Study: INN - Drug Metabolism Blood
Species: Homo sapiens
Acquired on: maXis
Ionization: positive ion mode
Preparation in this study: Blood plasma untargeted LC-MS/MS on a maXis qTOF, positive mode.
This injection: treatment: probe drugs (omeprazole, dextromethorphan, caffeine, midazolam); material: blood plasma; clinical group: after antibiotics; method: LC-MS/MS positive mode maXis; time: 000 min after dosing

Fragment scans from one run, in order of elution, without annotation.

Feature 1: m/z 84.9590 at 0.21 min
84.9582 -> I=100

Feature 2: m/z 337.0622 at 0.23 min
80.9449 -> I=7 | 160.0356 -> I=6 | 178.0082 -> I=5 | 203.0558 -> I=5 | 203.0785 -> I=9 | 204.0231 -> I=16 | 221.0980 -> I=7 | 235.0658 -> I=5
279.0558 -> I=14 | 337.0635 -> I=100

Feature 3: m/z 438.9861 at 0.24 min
80.9463 -> I=7 | 198.8674 -> I=4 | 381.0247 -> I=19 | 382.0134 -> I=3 | 383.0223 -> I=3 | 390.9868 -> I=4 | 396.9927 -> I=7 | 402.9294 -> I=3
403.0100 -> I=100 | 404.0074 -> I=12

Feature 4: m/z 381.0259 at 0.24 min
80.9464 -> I=12 | 132.0019 -> I=4 | 164.9298 -> I=9 | 196.8751 -> I=4 | 199.9916 -> I=7 | 203.0539 -> I=100 | 255.0294 -> I=4 | 323.0167 -> I=6
337.0388 -> I=5 | 381.0249 -> I=60

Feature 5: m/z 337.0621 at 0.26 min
132.0033 -> I=3 | 146.0171 -> I=2 | 178.0122 -> I=3 | 203.0768 -> I=4 | 204.0242 -> I=10 | 217.0540 -> I=2 | 247.0671 -> I=4 | 279.0575 -> I=10
280.0610 -> I=2 | 337.0623 -> I=100

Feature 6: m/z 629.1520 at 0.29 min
315.0800 -> I=13 | 337.0620 -> I=100 | 338.0640 -> I=12 | 339.0635 -> I=4 | 629.1551 -> I=7

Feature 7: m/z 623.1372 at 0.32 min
225.0576 -> I=6 | 287.0540 -> I=13 | 305.0659 -> I=6 | 331.0486 -> I=100 | 332.0496 -> I=17 | 337.0657 -> I=5 | 349.0584 -> I=11 | 540.0095 -> I=13
558.0163 -> I=5 | 623.1348 -> I=53

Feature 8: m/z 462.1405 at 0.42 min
160.0584 -> I=9 | 287.0506 -> I=19 | 292.1046 -> I=9 | 305.0638 -> I=15 | 315.0792 -> I=18 | 330.9957 -> I=9 | 331.0441 -> I=100 | 332.0482 -> I=27
349.0570 -> I=31 | 359.0453 -> I=25

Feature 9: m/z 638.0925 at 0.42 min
160.0596 -> I=28 | 203.0545 -> I=8 | 293.1003 -> I=100 | 294.1098 -> I=21 | 306.0080 -> I=8 | 315.0816 -> I=31 | 327.1334 -> I=9 | 331.0540 -> I=8
337.0653 -> I=10 | 346.1494 -> I=9

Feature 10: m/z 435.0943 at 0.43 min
102.0579 -> I=9 | 132.1024 -> I=7 | 176.0642 -> I=7 | 269.0531 -> I=7 | 287.0533 -> I=27 | 289.0576 -> I=7 | 315.0867 -> I=17 | 331.0469 -> I=100
349.0573 -> I=27 | 351.0744 -> I=7

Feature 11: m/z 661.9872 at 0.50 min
147.0810 -> I=12 | 203.0533 -> I=15 | 252.9831 -> I=12 | 315.0799 -> I=100 | 316.0819 -> I=16 | 354.8381 -> I=14 | 368.9987 -> I=14 | 622.0314 -> I=85
645.8959 -> I=14 | 659.9865 -> I=32

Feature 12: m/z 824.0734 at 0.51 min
203.0538 -> I=17 | 315.0789 -> I=28 | 344.1522 -> I=9 | 522.9694 -> I=9 | 632.0287 -> I=9 | 644.0118 -> I=100 | 645.0072 -> I=11 | 648.6040 -> I=9
651.1191 -> I=9 | 678.3726 -> I=10

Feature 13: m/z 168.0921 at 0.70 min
79.0529 -> I=4 | 108.0504 -> I=3 | 120.0808 -> I=17 | 121.0835 -> I=100 | 122.0854 -> I=12 | 125.9866 -> I=6 | 152.0059 -> I=6 | 168.0953 -> I=17

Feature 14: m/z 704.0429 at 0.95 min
405.0062 -> I=6 | 545.8067 -> I=8 | 554.9200 -> I=7 | 573.4665 -> I=8 | 576.7794 -> I=8 | 643.8990 -> I=12 | 644.0093 -> I=100 | 644.9568 -> I=6
645.0130 -> I=30 | 646.0132 -> I=7

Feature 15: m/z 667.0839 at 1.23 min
249.0703 -> I=7 | 270.9711 -> I=7 | 289.9452 -> I=10 | 331.9641 -> I=8 | 380.8800 -> I=7 | 475.9799 -> I=7 | 515.3283 -> I=9 | 608.7432 -> I=9
622.0284 -> I=100 | 623.0295 -> I=24

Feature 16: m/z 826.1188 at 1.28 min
188.0692 -> I=31 | 203.0491 -> I=13 | 205.1018 -> I=26 | 539.9938 -> I=11 | 621.9687 -> I=17 | 622.0287 -> I=100 | 623.0404 -> I=11 | 644.0280 -> I=19
645.0087 -> I=14 | 663.1652 -> I=8

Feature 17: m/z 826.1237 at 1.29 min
175.0415 -> I=6 | 188.0688 -> I=12 | 203.0521 -> I=7 | 205.0968 -> I=35 | 208.1124 -> I=6 | 453.1725 -> I=8 | 477.9935 -> I=6 | 622.0259 -> I=100
644.0107 -> I=14 | 691.0600 -> I=6

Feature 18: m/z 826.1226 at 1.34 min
83.0209 -> I=5 | 188.0710 -> I=22 | 203.0543 -> I=6 | 205.0989 -> I=32 | 249.0633 -> I=11 | 392.0122 -> I=4 | 466.9761 -> I=4 | 622.0287 -> I=100
623.0342 -> I=13 | 644.0206 -> I=13

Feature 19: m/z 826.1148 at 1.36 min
188.0699 -> I=15 | 203.0538 -> I=7 | 205.0981 -> I=42 | 206.1045 -> I=5 | 248.1390 -> I=3 | 621.9474 -> I=4 | 622.0314 -> I=100 | 623.0297 -> I=19
644.0203 -> I=6

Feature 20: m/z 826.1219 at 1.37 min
188.0721 -> I=21 | 203.0531 -> I=9 | 205.0981 -> I=46 | 227.0810 -> I=4 | 622.0296 -> I=100 | 623.0360 -> I=19 | 644.0060 -> I=10 | 645.0082 -> I=4
763.4375 -> I=3 | 781.9528 -> I=4

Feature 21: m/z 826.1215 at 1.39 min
188.0721 -> I=24 | 204.9954 -> I=4 | 205.0982 -> I=39 | 622.0316 -> I=100 | 623.0374 -> I=21 | 624.0409 -> I=12 | 644.0219 -> I=11 | 707.9928 -> I=4
715.9166 -> I=5 | 785.9648 -> I=4

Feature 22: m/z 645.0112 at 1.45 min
362.8742 -> I=77 | 368.9028 -> I=66 | 370.9821 -> I=83 | 438.1257 -> I=54 | 458.9336 -> I=60 | 471.9699 -> I=100 | 485.9981 -> I=63 | 499.0506 -> I=66
534.9633 -> I=86 | 622.0309 -> I=86

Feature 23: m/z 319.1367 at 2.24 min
128.0545 -> I=11 | 140.0684 -> I=11 | 210.0889 -> I=10 | 259.0815 -> I=7 | 261.1308 -> I=9 | 269.0974 -> I=10 | 277.2100 -> I=7 | 304.1803 -> I=13
317.2089 -> I=10 | 319.1377 -> I=100

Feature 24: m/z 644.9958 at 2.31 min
220.0291 -> I=89 | 368.9721 -> I=76 | 427.3653 -> I=83 | 458.1199 -> I=52 | 490.8928 -> I=85 | 510.0018 -> I=100 | 577.8521 -> I=61 | 583.8448 -> I=57
604.8079 -> I=57 | 640.6453 -> I=61

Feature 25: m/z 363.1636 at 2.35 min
135.0050 -> I=6 | 149.0258 -> I=14 | 175.0353 -> I=6 | 233.9942 -> I=5 | 245.1325 -> I=6 | 260.9364 -> I=5 | 265.0956 -> I=5 | 303.0262 -> I=7
305.1584 -> I=7 | 363.1597 -> I=100

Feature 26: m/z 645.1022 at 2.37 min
83.0194 -> I=73 | 147.0919 -> I=87 | 232.9819 -> I=93 | 438.8149 -> I=84 | 469.0723 -> I=93 | 546.3194 -> I=78 | 572.8735 -> I=82 | 583.7015 -> I=80
626.3438 -> I=91 | 641.6006 -> I=100

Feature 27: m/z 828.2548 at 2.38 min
129.0646 -> I=9 | 274.1085 -> I=11 | 696.8642 -> I=12 | 736.9355 -> I=12 | 784.9510 -> I=10 | 791.1576 -> I=12 | 807.4219 -> I=9 | 822.4177 -> I=9
826.4868 -> I=9 | 828.2551 -> I=100

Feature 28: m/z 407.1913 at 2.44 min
129.0996 -> I=11 | 159.0903 -> I=9 | 162.9864 -> I=8 | 223.0543 -> I=13 | 223.1343 -> I=7 | 251.1053 -> I=7 | 293.9254 -> I=8 | 325.1965 -> I=13
349.1798 -> I=21 | 407.1894 -> I=100

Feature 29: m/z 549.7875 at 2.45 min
110.0711 -> I=36 | 159.0967 -> I=9 | 296.1527 -> I=15 | 324.1421 -> I=12 | 402.2440 -> I=7 | 436.9559 -> I=7 | 472.2545 -> I=9 | 520.7663 -> I=9
533.7938 -> I=9 | 549.7889 -> I=100

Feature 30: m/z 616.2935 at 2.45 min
120.0764 -> I=64 | 205.0788 -> I=84 | 232.9843 -> I=85 | 248.9767 -> I=65 | 250.9418 -> I=76 | 269.9349 -> I=87 | 315.0012 -> I=96 | 444.9585 -> I=67
477.9922 -> I=100 | 486.0192 -> I=78

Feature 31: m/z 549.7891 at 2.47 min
110.0689 -> I=44 | 165.0749 -> I=12 | 170.0616 -> I=15 | 206.1343 -> I=12 | 296.1463 -> I=26 | 307.1161 -> I=13 | 413.9112 -> I=17 | 538.0560 -> I=13
541.2838 -> I=15 | 549.7916 -> I=100

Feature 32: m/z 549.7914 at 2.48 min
138.0656 -> I=11 | 239.1017 -> I=12 | 341.6753 -> I=11 | 371.1487 -> I=11 | 372.9540 -> I=16 | 388.9249 -> I=11 | 401.6930 -> I=11 | 417.9671 -> I=15
502.9863 -> I=11 | 549.7896 -> I=100

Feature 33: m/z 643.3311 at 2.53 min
214.1250 -> I=39 | 234.1028 -> I=40 | 261.0929 -> I=45 | 393.0403 -> I=54 | 421.0037 -> I=44 | 476.2481 -> I=49 | 508.3496 -> I=42 | 513.2838 -> I=100
518.1992 -> I=38 | 524.9082 -> I=54

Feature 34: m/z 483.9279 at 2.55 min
86.0949 -> I=43 | 133.0881 -> I=12 | 219.0633 -> I=10 | 248.9666 -> I=12 | 372.1800 -> I=12 | 397.1874 -> I=13 | 416.2222 -> I=11 | 430.6555 -> I=14
481.2612 -> I=100 | 482.2715 -> I=15

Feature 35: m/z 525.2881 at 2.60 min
161.9658 -> I=8 | 240.1236 -> I=7 | 244.9758 -> I=6 | 310.9179 -> I=6 | 329.1235 -> I=6 | 350.8556 -> I=10 | 354.7486 -> I=6 | 393.0361 -> I=8
442.9602 -> I=7 | 525.2828 -> I=100

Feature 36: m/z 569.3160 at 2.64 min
88.9052 -> I=5 | 211.0730 -> I=6 | 226.9517 -> I=6 | 363.1653 -> I=7 | 390.9908 -> I=6 | 418.9953 -> I=6 | 467.0440 -> I=5 | 567.2184 -> I=8
567.2806 -> I=5 | 569.3124 -> I=100

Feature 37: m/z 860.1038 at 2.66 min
239.0906 -> I=100 | 240.0918 -> I=23 | 339.2315 -> I=7 | 348.0259 -> I=8 | 577.7736 -> I=9 | 644.0148 -> I=8 | 654.7908 -> I=8 | 710.4564 -> I=14
821.7970 -> I=8 | 845.8641 -> I=12

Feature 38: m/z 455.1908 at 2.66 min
239.0901 -> I=100 | 240.0919 -> I=35 | 258.9539 -> I=9 | 263.1372 -> I=38 | 280.1100 -> I=12 | 289.1601 -> I=15 | 334.0014 -> I=11 | 370.7113 -> I=16
434.2987 -> I=11 | 453.1019 -> I=14

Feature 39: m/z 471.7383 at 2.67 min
86.0955 -> I=100 | 132.1023 -> I=55 | 201.1256 -> I=11 | 296.1523 -> I=20 | 324.1435 -> I=34 | 326.6519 -> I=12 | 338.9203 -> I=8 | 349.1605 -> I=8
397.6851 -> I=11 | 440.9586 -> I=10

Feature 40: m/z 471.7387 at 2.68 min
86.0958 -> I=100 | 132.1028 -> I=56 | 165.0802 -> I=11 | 201.1232 -> I=11 | 245.1905 -> I=17 | 341.1388 -> I=14 | 349.6580 -> I=12 | 350.1584 -> I=11
392.1943 -> I=11 | 453.1898 -> I=14

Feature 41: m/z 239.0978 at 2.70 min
133.0676 -> I=6 | 134.0940 -> I=6 | 147.0872 -> I=8 | 162.0618 -> I=10 | 177.0935 -> I=14 | 179.0697 -> I=53 | 192.0947 -> I=7 | 193.0881 -> I=100
194.0906 -> I=7 | 221.0812 -> I=11

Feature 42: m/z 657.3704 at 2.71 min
134.9991 -> I=100 | 330.0099 -> I=70 | 339.9676 -> I=55 | 398.9614 -> I=72 | 402.2014 -> I=53 | 476.8852 -> I=70 | 483.2641 -> I=72 | 488.9369 -> I=55
518.9788 -> I=87 | 537.0920 -> I=87

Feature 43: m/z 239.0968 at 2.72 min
105.8833 -> I=18 | 119.0513 -> I=17 | 139.9496 -> I=18 | 179.0718 -> I=100 | 193.0888 -> I=83 | 199.0998 -> I=18 | 221.0876 -> I=11

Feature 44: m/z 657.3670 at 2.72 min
89.0625 -> I=8 | 345.1575 -> I=9 | 464.1954 -> I=7 | 476.9208 -> I=11 | 484.9133 -> I=8 | 543.1630 -> I=8 | 558.9011 -> I=10 | 567.3135 -> I=7
655.2737 -> I=8 | 657.3636 -> I=100

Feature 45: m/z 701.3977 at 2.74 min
366.1778 -> I=9 | 404.8120 -> I=9 | 414.9048 -> I=7 | 431.7143 -> I=9 | 475.2553 -> I=9 | 552.3984 -> I=8 | 644.0121 -> I=100 | 645.0142 -> I=14
658.7853 -> I=10 | 701.3939 -> I=65

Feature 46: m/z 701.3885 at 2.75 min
183.1115 -> I=6 | 369.0020 -> I=8 | 442.9657 -> I=7 | 598.2726 -> I=11 | 603.8936 -> I=6 | 610.0239 -> I=6 | 634.8942 -> I=11 | 644.0077 -> I=100
645.0082 -> I=21 | 701.3929 -> I=67

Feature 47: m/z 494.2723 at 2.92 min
131.0712 -> I=12 | 166.0926 -> I=15 | 199.0949 -> I=12 | 208.9671 -> I=13 | 256.9530 -> I=12 | 321.1088 -> I=24 | 387.1684 -> I=19 | 465.0569 -> I=16
491.8009 -> I=15 | 494.2720 -> I=100

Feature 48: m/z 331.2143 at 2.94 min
107.0835 -> I=6 | 147.1195 -> I=7 | 181.1740 -> I=8 | 217.0986 -> I=7 | 225.1451 -> I=8 | 240.0867 -> I=6 | 253.0948 -> I=6 | 282.1157 -> I=7
301.1190 -> I=11 | 331.2108 -> I=100

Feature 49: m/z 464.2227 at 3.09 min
203.0716 -> I=4 | 252.1263 -> I=4 | 288.1620 -> I=24 | 289.1617 -> I=11 | 297.1238 -> I=31 | 298.1276 -> I=17 | 317.0447 -> I=5 | 331.1630 -> I=5
434.0052 -> I=4 | 464.2191 -> I=100

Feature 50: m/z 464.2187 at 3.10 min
271.1129 -> I=3 | 271.2120 -> I=3 | 285.1206 -> I=3 | 288.1613 -> I=12 | 289.1650 -> I=2 | 297.1211 -> I=22 | 298.1262 -> I=6 | 301.1281 -> I=3
447.2367 -> I=4 | 464.2194 -> I=100

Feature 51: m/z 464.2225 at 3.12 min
221.0470 -> I=10 | 231.1015 -> I=11 | 288.1624 -> I=10 | 297.1225 -> I=39 | 298.1220 -> I=9 | 309.0707 -> I=8 | 350.9260 -> I=8 | 412.2970 -> I=20
448.1784 -> I=9 | 464.2193 -> I=100

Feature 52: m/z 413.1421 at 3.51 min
142.9392 -> I=100 | 215.0194 -> I=16 | 248.8986 -> I=11 | 255.2122 -> I=11 | 297.1499 -> I=12 | 302.1308 -> I=14 | 308.1780 -> I=16 | 342.9887 -> I=11
379.9010 -> I=10 | 395.3020 -> I=11

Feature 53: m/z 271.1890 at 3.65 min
106.0851 -> I=5 | 135.0017 -> I=4 | 160.9211 -> I=3 | 185.0520 -> I=3 | 195.1380 -> I=4 | 201.0565 -> I=4 | 226.1963 -> I=3 | 252.2054 -> I=2
255.1561 -> I=4 | 271.1888 -> I=100

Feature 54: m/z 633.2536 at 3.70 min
224.1043 -> I=9 | 286.1396 -> I=14 | 299.1040 -> I=13 | 299.1408 -> I=40 | 300.1520 -> I=15 | 315.1407 -> I=11 | 317.1132 -> I=11 | 327.1341 -> I=9
427.1541 -> I=12 | 633.2580 -> I=100

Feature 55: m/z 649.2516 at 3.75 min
241.1075 -> I=7 | 299.1393 -> I=100 | 300.1369 -> I=8 | 301.1186 -> I=12 | 316.1007 -> I=6 | 428.1612 -> I=12 | 429.1610 -> I=9 | 558.7556 -> I=7
589.3092 -> I=6 | 649.2480 -> I=75

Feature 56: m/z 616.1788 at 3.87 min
213.1591 -> I=4 | 297.1237 -> I=4 | 299.1388 -> I=6 | 454.9855 -> I=4 | 498.1519 -> I=6 | 526.7437 -> I=5 | 531.0318 -> I=4 | 557.1646 -> I=9
614.1782 -> I=10 | 616.1779 -> I=100

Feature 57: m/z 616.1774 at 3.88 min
287.1351 -> I=3 | 301.1546 -> I=2 | 498.1426 -> I=5 | 499.1526 -> I=2 | 557.1612 -> I=24 | 558.1728 -> I=5 | 573.1626 -> I=2 | 600.2573 -> I=2
614.1855 -> I=10 | 616.1781 -> I=100

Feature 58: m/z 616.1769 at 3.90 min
450.2041 -> I=1 | 479.2226 -> I=1 | 498.1505 -> I=11 | 499.1548 -> I=2 | 557.1621 -> I=16 | 558.1668 -> I=7 | 559.1705 -> I=3 | 599.2374 -> I=1
614.1840 -> I=7 | 616.1780 -> I=100

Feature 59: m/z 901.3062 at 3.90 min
126.0570 -> I=8 | 193.0769 -> I=8 | 557.1565 -> I=13 | 614.1846 -> I=8 | 616.1773 -> I=100 | 617.1765 -> I=64 | 618.1830 -> I=13 | 619.1815 -> I=11
666.8622 -> I=9 | 884.8188 -> I=9

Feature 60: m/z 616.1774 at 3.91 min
498.1506 -> I=9 | 499.1492 -> I=2 | 555.1707 -> I=1 | 557.1654 -> I=16 | 557.2782 -> I=1 | 558.1609 -> I=11 | 559.1691 -> I=1 | 561.1597 -> I=1
614.1808 -> I=9 | 616.1764 -> I=100

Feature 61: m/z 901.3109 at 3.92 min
557.1591 -> I=14 | 614.1793 -> I=11 | 615.1953 -> I=14 | 616.1768 -> I=100 | 616.5012 -> I=8 | 617.1831 -> I=59 | 618.1887 -> I=16 | 868.6309 -> I=8
888.0435 -> I=15 | 896.4291 -> I=12

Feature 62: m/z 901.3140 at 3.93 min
204.0865 -> I=8 | 557.1591 -> I=12 | 614.1757 -> I=11 | 616.1765 -> I=100 | 617.1796 -> I=62 | 638.7249 -> I=13 | 671.8296 -> I=8 | 777.8186 -> I=8
878.7252 -> I=13 | 890.8860 -> I=15

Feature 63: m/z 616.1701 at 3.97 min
475.9914 -> I=1 | 479.2230 -> I=1 | 480.2101 -> I=1 | 498.1530 -> I=5 | 499.1511 -> I=3 | 557.1642 -> I=15 | 558.1716 -> I=6 | 572.1415 -> I=1
614.1764 -> I=12 | 616.1786 -> I=100

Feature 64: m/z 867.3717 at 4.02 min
89.0617 -> I=4 | 437.1946 -> I=12 | 438.1902 -> I=4 | 453.1685 -> I=100 | 454.1717 -> I=17 | 455.1713 -> I=8 | 702.6853 -> I=4 | 803.4144 -> I=5
816.9626 -> I=5 | 861.6581 -> I=4

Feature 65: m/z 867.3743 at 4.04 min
233.1004 -> I=10 | 312.1519 -> I=12 | 325.1655 -> I=11 | 453.1679 -> I=100 | 454.1720 -> I=22 | 455.1753 -> I=18 | 754.8878 -> I=17 | 816.9825 -> I=13
839.8383 -> I=15 | 865.4570 -> I=12

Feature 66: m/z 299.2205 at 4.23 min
149.1336 -> I=13 | 163.1097 -> I=11 | 176.0835 -> I=8 | 184.1444 -> I=9 | 225.9908 -> I=10 | 263.1426 -> I=9 | 282.2744 -> I=8 | 283.1055 -> I=15
283.2327 -> I=9 | 299.2192 -> I=100

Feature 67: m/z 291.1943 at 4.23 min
132.0593 -> I=10 | 132.9775 -> I=13 | 176.0353 -> I=11 | 233.2420 -> I=6 | 264.1390 -> I=15 | 267.0324 -> I=8 | 287.9465 -> I=10 | 289.1417 -> I=12
291.1917 -> I=100

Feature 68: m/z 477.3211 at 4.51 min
120.9427 -> I=13 | 238.0881 -> I=11 | 249.1756 -> I=14 | 287.1426 -> I=19 | 320.1172 -> I=12 | 347.2085 -> I=15 | 437.2296 -> I=14 | 447.3170 -> I=12
475.3171 -> I=16 | 477.3199 -> I=100

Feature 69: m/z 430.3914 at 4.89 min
189.1671 -> I=12 | 210.1258 -> I=16 | 233.8819 -> I=12 | 245.1545 -> I=18 | 249.1789 -> I=12 | 311.2965 -> I=100 | 312.2918 -> I=22 | 336.0554 -> I=12
402.7423 -> I=12 | 413.2623 -> I=18

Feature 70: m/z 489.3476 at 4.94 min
197.8820 -> I=8 | 212.1610 -> I=8 | 275.1531 -> I=9 | 341.2487 -> I=7 | 428.3493 -> I=7 | 435.3139 -> I=8 | 471.3387 -> I=16 | 486.3061 -> I=8
487.3442 -> I=100 | 489.3511 -> I=41

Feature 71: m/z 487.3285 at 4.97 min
135.0836 -> I=22 | 145.1010 -> I=40 | 148.1190 -> I=24 | 290.2639 -> I=23 | 305.2556 -> I=27 | 319.2642 -> I=46 | 425.3339 -> I=25 | 431.3547 -> I=51
432.3595 -> I=22 | 485.3207 -> I=100

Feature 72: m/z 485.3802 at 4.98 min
147.1160 -> I=45 | 189.1123 -> I=60 | 287.2336 -> I=100 | 291.2354 -> I=98 | 317.2463 -> I=51 | 365.2746 -> I=67 | 403.3501 -> I=55 | 414.3412 -> I=54
449.3621 -> I=75 | 465.3600 -> I=50

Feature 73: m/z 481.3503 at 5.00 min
157.0875 -> I=8 | 187.1162 -> I=7 | 277.2148 -> I=10 | 337.2401 -> I=10 | 339.2598 -> I=9 | 389.3483 -> I=9 | 403.3665 -> I=9 | 417.0766 -> I=7
479.3450 -> I=22 | 481.3538 -> I=100

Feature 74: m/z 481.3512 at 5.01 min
163.1529 -> I=9 | 261.1435 -> I=9 | 339.2571 -> I=13 | 361.2411 -> I=10 | 373.3089 -> I=12 | 429.3268 -> I=12 | 431.3599 -> I=14 | 479.3437 -> I=12
479.3754 -> I=13 | 481.3466 -> I=100

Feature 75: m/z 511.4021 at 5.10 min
207.1738 -> I=21 | 331.2673 -> I=19 | 339.2433 -> I=20 | 353.3120 -> I=23 | 475.3707 -> I=24 | 491.3814 -> I=46 | 492.3702 -> I=15 | 493.3865 -> I=21
508.3736 -> I=17 | 509.3819 -> I=100

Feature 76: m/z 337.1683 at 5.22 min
171.0040 -> I=6 | 187.0049 -> I=10 | 189.0043 -> I=25 | 191.0031 -> I=9 | 217.0376 -> I=6 | 225.0418 -> I=6 | 226.0487 -> I=6 | 239.0564 -> I=17
335.1531 -> I=9 | 337.1680 -> I=100

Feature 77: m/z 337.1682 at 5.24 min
185.0151 -> I=12 | 189.0068 -> I=9 | 199.0268 -> I=14 | 203.0248 -> I=11 | 211.0287 -> I=15 | 225.0453 -> I=15 | 237.0470 -> I=7 | 253.0753 -> I=10
335.1483 -> I=8 | 337.1677 -> I=100

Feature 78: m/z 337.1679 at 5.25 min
164.9953 -> I=9 | 174.9898 -> I=9 | 189.0051 -> I=28 | 199.0003 -> I=9 | 211.0262 -> I=9 | 225.0440 -> I=23 | 227.0364 -> I=8 | 229.0379 -> I=8
335.1519 -> I=11 | 337.1686 -> I=100

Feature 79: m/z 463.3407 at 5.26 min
183.1002 -> I=62 | 184.1016 -> I=11 | 233.2255 -> I=14 | 239.1672 -> I=8 | 303.2253 -> I=27 | 317.2439 -> I=11 | 431.3582 -> I=17 | 460.3308 -> I=13
461.3199 -> I=18 | 463.3372 -> I=100

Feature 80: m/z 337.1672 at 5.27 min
97.0994 -> I=18 | 167.0391 -> I=14 | 174.9910 -> I=25 | 203.0262 -> I=17 | 209.0918 -> I=20 | 225.0398 -> I=20 | 226.0457 -> I=16 | 239.0545 -> I=19
335.1537 -> I=14 | 337.1667 -> I=100

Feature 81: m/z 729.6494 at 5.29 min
193.0548 -> I=7 | 376.2473 -> I=7 | 376.3178 -> I=100 | 377.3199 -> I=29 | 378.3264 -> I=13 | 414.2488 -> I=6 | 439.3269 -> I=6 | 481.1768 -> I=6
685.5153 -> I=6 | 727.4525 -> I=8

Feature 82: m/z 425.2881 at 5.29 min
123.1118 -> I=5 | 161.1320 -> I=4 | 249.1525 -> I=4 | 356.1743 -> I=4 | 379.7877 -> I=5 | 388.3277 -> I=14 | 391.3672 -> I=4 | 407.2941 -> I=4
423.1729 -> I=5 | 425.2915 -> I=100

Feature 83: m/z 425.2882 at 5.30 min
193.0811 -> I=7 | 265.2190 -> I=6 | 331.2126 -> I=6 | 335.1718 -> I=7 | 364.3263 -> I=7 | 377.3294 -> I=12 | 387.3224 -> I=16 | 405.3317 -> I=14
405.9876 -> I=7 | 425.2879 -> I=100

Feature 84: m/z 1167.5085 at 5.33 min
299.1424 -> I=58 | 451.2093 -> I=13 | 571.2368 -> I=12 | 572.2565 -> I=16 | 583.2547 -> I=100 | 584.2599 -> I=34 | 585.2616 -> I=17 | 588.3775 -> I=11
645.5447 -> I=13 | 869.3897 -> I=23

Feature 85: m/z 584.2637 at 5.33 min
209.1065 -> I=34 | 299.1385 -> I=99 | 300.1432 -> I=40 | 390.2845 -> I=35 | 441.6994 -> I=38 | 503.2800 -> I=100 | 543.3468 -> I=44 | 570.0663 -> I=35
581.3969 -> I=63 | 582.3659 -> I=65

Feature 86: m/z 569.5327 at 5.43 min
159.8415 -> I=3 | 310.3114 -> I=4 | 371.2990 -> I=3 | 408.3310 -> I=3 | 525.3129 -> I=7 | 528.3066 -> I=3 | 551.5271 -> I=8 | 552.5338 -> I=5
567.4559 -> I=4 | 569.5351 -> I=100

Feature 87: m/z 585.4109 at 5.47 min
299.1418 -> I=8 | 300.1443 -> I=1 | 327.2289 -> I=1 | 361.2343 -> I=28 | 362.2352 -> I=6 | 565.3845 -> I=1 | 582.3753 -> I=2 | 583.2559 -> I=12
583.3948 -> I=11 | 585.4108 -> I=100

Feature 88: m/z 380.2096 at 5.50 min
183.0574 -> I=14 | 185.0105 -> I=25 | 190.9987 -> I=16 | 203.0212 -> I=34 | 225.0961 -> I=14 | 339.1818 -> I=71 | 340.1880 -> I=23 | 342.1898 -> I=15
357.1945 -> I=100 | 359.1842 -> I=23

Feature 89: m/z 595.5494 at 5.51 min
279.2362 -> I=13 | 373.1848 -> I=13 | 391.2026 -> I=47 | 393.1912 -> I=12 | 557.4575 -> I=23 | 558.4579 -> I=13 | 592.4567 -> I=15 | 593.3616 -> I=12
593.4395 -> I=13 | 595.5505 -> I=100

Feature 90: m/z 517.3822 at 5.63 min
139.1487 -> I=18 | 237.1499 -> I=100 | 239.1268 -> I=19 | 239.1650 -> I=24 | 265.1767 -> I=31 | 291.1899 -> I=48 | 501.4033 -> I=21 | 503.4124 -> I=45
515.3748 -> I=25 | 517.3881 -> I=84

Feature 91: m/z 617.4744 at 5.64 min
268.0501 -> I=4 | 337.2316 -> I=9 | 339.2540 -> I=8 | 393.9664 -> I=5 | 477.9927 -> I=8 | 540.0018 -> I=10 | 558.0114 -> I=7 | 615.3914 -> I=6
615.4597 -> I=100 | 617.4749 -> I=75

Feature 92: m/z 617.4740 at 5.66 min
225.1863 -> I=6 | 263.2315 -> I=5 | 281.2421 -> I=7 | 299.2576 -> I=9 | 315.1414 -> I=7 | 331.1141 -> I=6 | 337.2389 -> I=13 | 614.4375 -> I=11
615.4614 -> I=91 | 617.4770 -> I=100

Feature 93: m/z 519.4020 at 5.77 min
237.1457 -> I=9 | 239.1622 -> I=99 | 240.1656 -> I=16 | 245.0886 -> I=3 | 290.8919 -> I=3 | 303.2254 -> I=17 | 321.2345 -> I=5 | 377.2712 -> I=9
517.3849 -> I=15 | 519.4028 -> I=100

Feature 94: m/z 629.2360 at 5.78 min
225.0683 -> I=9 | 331.1074 -> I=100 | 332.1007 -> I=23 | 343.1025 -> I=44 | 344.1085 -> I=15 | 355.0716 -> I=13 | 391.1999 -> I=10 | 627.2358 -> I=11
627.4600 -> I=17 | 629.2367 -> I=59

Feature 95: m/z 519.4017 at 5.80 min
237.1501 -> I=8 | 239.1631 -> I=100 | 240.1660 -> I=10 | 303.2289 -> I=17 | 377.2695 -> I=6 | 487.4038 -> I=5 | 503.4091 -> I=13 | 505.4237 -> I=8
517.3901 -> I=11 | 519.4031 -> I=93

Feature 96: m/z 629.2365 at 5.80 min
139.0089 -> I=10 | 283.1094 -> I=9 | 331.1041 -> I=100 | 332.1044 -> I=38 | 343.1084 -> I=16 | 344.1065 -> I=15 | 485.3610 -> I=7 | 627.3969 -> I=8
627.4506 -> I=14 | 629.2355 -> I=46

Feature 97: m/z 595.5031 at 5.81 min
279.2354 -> I=38 | 391.3523 -> I=28 | 405.3753 -> I=31 | 435.3432 -> I=41 | 559.4716 -> I=100 | 560.4727 -> I=39 | 577.4821 -> I=96 | 578.4843 -> I=33
592.4655 -> I=20 | 593.4731 -> I=45

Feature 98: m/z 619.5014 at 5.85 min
227.9235 -> I=3 | 337.2348 -> I=13 | 339.2520 -> I=18 | 475.9879 -> I=7 | 540.0013 -> I=11 | 541.0073 -> I=3 | 616.4776 -> I=8 | 617.3190 -> I=4
617.4091 -> I=5 | 617.4750 -> I=100

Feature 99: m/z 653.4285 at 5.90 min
199.0294 -> I=15 | 371.1690 -> I=42 | 373.2022 -> I=20 | 375.1815 -> I=28 | 389.1868 -> I=17 | 391.1975 -> I=100 | 392.2105 -> I=25 | 393.1962 -> I=54
394.1979 -> I=33 | 653.4280 -> I=30

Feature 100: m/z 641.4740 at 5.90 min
302.7821 -> I=8 | 339.1914 -> I=10 | 361.2317 -> I=44 | 362.2344 -> I=20 | 370.8832 -> I=8 | 575.4676 -> I=11 | 638.4612 -> I=11 | 639.3889 -> I=10
639.4612 -> I=23 | 641.4686 -> I=100

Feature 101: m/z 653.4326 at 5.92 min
371.1772 -> I=11 | 373.1857 -> I=22 | 375.1861 -> I=26 | 379.3234 -> I=8 | 389.1666 -> I=11 | 391.1974 -> I=100 | 392.1996 -> I=21 | 393.1991 -> I=38
651.4083 -> I=23 | 653.4279 -> I=52

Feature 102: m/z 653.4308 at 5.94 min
281.2525 -> I=8 | 353.1939 -> I=8 | 371.1716 -> I=27 | 373.1851 -> I=14 | 375.1876 -> I=12 | 391.1989 -> I=100 | 392.2081 -> I=16 | 393.1924 -> I=39
394.1949 -> I=14 | 653.4322 -> I=26

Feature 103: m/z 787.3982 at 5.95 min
184.0760 -> I=12 | 339.2493 -> I=9 | 617.4587 -> I=7 | 617.4918 -> I=9 | 618.4807 -> I=5 | 619.4207 -> I=8 | 619.4908 -> I=100 | 620.4935 -> I=56
621.5012 -> I=10 | 622.4957 -> I=5

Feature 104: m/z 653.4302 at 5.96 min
371.1712 -> I=11 | 373.1863 -> I=36 | 375.1730 -> I=11 | 391.2005 -> I=100 | 392.2039 -> I=12 | 393.1992 -> I=17 | 394.2082 -> I=12 | 609.3629 -> I=11
650.5041 -> I=13 | 653.4254 -> I=47

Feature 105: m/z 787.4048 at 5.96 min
184.0733 -> I=15 | 339.2503 -> I=9 | 404.3045 -> I=4 | 617.4753 -> I=12 | 618.4849 -> I=13 | 619.4943 -> I=100 | 620.4949 -> I=35 | 621.4962 -> I=11
622.4948 -> I=10 | 663.4558 -> I=7

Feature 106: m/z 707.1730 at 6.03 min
223.0658 -> I=3 | 225.0639 -> I=3 | 268.9987 -> I=2 | 357.0696 -> I=3 | 372.1091 -> I=3 | 373.1063 -> I=5 | 434.0883 -> I=2 | 446.1241 -> I=3
521.1375 -> I=3 | 707.1711 -> I=100

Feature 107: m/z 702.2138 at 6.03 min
223.0633 -> I=50 | 281.0532 -> I=35 | 299.0664 -> I=39 | 355.0695 -> I=88 | 356.0699 -> I=26 | 359.0260 -> I=40 | 371.1001 -> I=100 | 372.1090 -> I=49
429.0860 -> I=31 | 445.1191 -> I=57

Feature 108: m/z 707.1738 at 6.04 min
223.0723 -> I=5 | 299.0758 -> I=6 | 371.1014 -> I=6 | 373.1028 -> I=4 | 431.0864 -> I=5 | 589.3820 -> I=5 | 608.3997 -> I=5 | 692.4484 -> I=5
705.5291 -> I=4 | 707.1688 -> I=100

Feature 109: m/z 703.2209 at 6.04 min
187.9939 -> I=28 | 223.0635 -> I=45 | 299.0658 -> I=30 | 355.0718 -> I=100 | 371.1001 -> I=56 | 372.1058 -> I=78 | 403.1577 -> I=36 | 429.0863 -> I=39
430.0813 -> I=37 | 445.1166 -> I=57

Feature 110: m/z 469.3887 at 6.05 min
95.0839 -> I=10 | 109.0984 -> I=10 | 184.8943 -> I=10 | 286.8044 -> I=10 | 397.1817 -> I=10 | 407.8255 -> I=12 | 433.4099 -> I=21 | 467.0941 -> I=11
467.5298 -> I=10 | 469.3875 -> I=100

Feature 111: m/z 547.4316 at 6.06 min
189.0104 -> I=47 | 190.9028 -> I=61 | 216.0982 -> I=48 | 263.2367 -> I=42 | 361.0223 -> I=41 | 377.2238 -> I=41 | 395.2322 -> I=49 | 545.4255 -> I=75
545.4926 -> I=45 | 547.4360 -> I=100

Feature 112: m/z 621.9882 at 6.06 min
248.9116 -> I=6 | 281.7556 -> I=4 | 331.9566 -> I=4 | 339.2509 -> I=27 | 340.2543 -> I=5 | 342.7612 -> I=4 | 446.7218 -> I=4 | 540.0009 -> I=11
618.5057 -> I=6 | 619.4904 -> I=100

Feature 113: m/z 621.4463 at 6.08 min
269.9338 -> I=6 | 289.9395 -> I=6 | 339.2510 -> I=31 | 340.2511 -> I=9 | 477.9859 -> I=5 | 539.9991 -> I=14 | 558.0150 -> I=18 | 619.4303 -> I=8
619.4897 -> I=100 | 621.4456 -> I=11

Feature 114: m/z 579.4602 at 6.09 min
80.9500 -> I=27 | 189.1588 -> I=22 | 405.3680 -> I=30 | 541.4662 -> I=31 | 543.4786 -> I=25 | 559.4717 -> I=43 | 561.4847 -> I=22 | 576.4505 -> I=19
577.4758 -> I=19 | 579.4581 -> I=100

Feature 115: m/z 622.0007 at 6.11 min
248.8813 -> I=8 | 279.2407 -> I=9 | 339.2466 -> I=18 | 340.2549 -> I=10 | 413.9727 -> I=9 | 540.0076 -> I=34 | 541.0162 -> I=9 | 619.4896 -> I=100
620.4469 -> I=12 | 620.4947 -> I=32

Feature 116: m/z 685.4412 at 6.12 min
165.0883 -> I=11 | 190.9037 -> I=35 | 302.8320 -> I=11 | 343.2103 -> I=11 | 376.1444 -> I=12 | 519.2841 -> I=11 | 620.1483 -> I=16 | 646.8940 -> I=16
683.5085 -> I=20 | 685.4398 -> I=100

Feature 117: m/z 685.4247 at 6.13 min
80.9453 -> I=72 | 174.0164 -> I=79 | 300.2098 -> I=70 | 346.8635 -> I=100 | 354.0008 -> I=83 | 402.2646 -> I=74 | 424.9885 -> I=72 | 506.6690 -> I=79
557.5417 -> I=81 | 579.9127 -> I=83

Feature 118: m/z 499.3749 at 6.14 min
83.0831 -> I=8 | 97.0961 -> I=8 | 161.9769 -> I=7 | 162.9051 -> I=19 | 164.9047 -> I=7 | 284.8271 -> I=11 | 286.0992 -> I=10 | 497.2753 -> I=13
497.4052 -> I=10 | 499.3770 -> I=100
